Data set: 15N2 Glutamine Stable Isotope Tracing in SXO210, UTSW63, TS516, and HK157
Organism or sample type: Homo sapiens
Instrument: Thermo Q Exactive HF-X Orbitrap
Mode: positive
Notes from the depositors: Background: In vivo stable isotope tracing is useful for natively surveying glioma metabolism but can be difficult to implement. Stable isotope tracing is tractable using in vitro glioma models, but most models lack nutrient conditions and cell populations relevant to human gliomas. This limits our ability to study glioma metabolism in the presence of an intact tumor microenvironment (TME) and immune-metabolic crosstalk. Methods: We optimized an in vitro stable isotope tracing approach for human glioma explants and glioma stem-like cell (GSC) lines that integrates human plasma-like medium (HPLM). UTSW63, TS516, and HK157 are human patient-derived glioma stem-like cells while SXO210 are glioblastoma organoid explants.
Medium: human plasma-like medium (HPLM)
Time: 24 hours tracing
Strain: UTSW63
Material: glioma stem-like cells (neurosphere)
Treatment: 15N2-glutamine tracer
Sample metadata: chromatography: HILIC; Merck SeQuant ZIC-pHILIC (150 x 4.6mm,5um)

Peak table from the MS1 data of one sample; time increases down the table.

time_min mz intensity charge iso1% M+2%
1.19 782.472 3.0e5 - - -
1.19 675.541 2.1e5 - - -
1.19 165.088 1.5e5 - - -
1.19 659.767 1.3e5 - - -
1.21 271.150 2.6e5 - - -
1.21 571.685 2.4e5 - - -
1.21 492.315 1.9e5 - - -
1.21 239.088 1.8e5 - - -
1.21 256.128 1.7e5 - - -
1.21 644.346 1.4e5 - - -
1.23 540.328 2.7e5 - - -
1.23 239.101 1.9e5 - - -
1.23 668.211 1.2e5 - - -
1.23 447.116 9.9e4 - - -
1.25 377.232 2.5e5 - - -
1.25 131.162 1.9e5 - - -
1.25 578.520 1.7e5 - - -
1.25 571.539 1.0e5 - - -
1.27 626.243 2.6e5 - - -
1.27 816.572 1.9e5 - - -
1.27 729.560 1.7e5 - - -
1.27 630.238 1.6e5 - - -
1.27 518.315 1.6e5 - - -
1.27 702.504 1.4e5 - - -
1.27 843.591 1.3e5 - - -
1.27 368.719 8.0e4 - - -
1.29 263.081 2.0e5 - - -
1.29 512.268 1.6e5 - - -
1.29 269.135 1.6e5 - - -
1.29 477.308 1.5e5 - - -
1.29 303.179 1.4e5 - - -
1.29 707.595 1.4e5 - - -
1.29 461.201 1.4e5 - - -
1.29 331.338 1.0e5 - - -
1.31 155.106 2.4e5 - - -
1.31 302.295 1.8e5 - - -
1.31 242.247 1.5e5 - - -
1.31 424.340 1.4e5 - - -
1.32 272.177 3.0e5 - - -
1.32 763.600 2.8e5 - - -
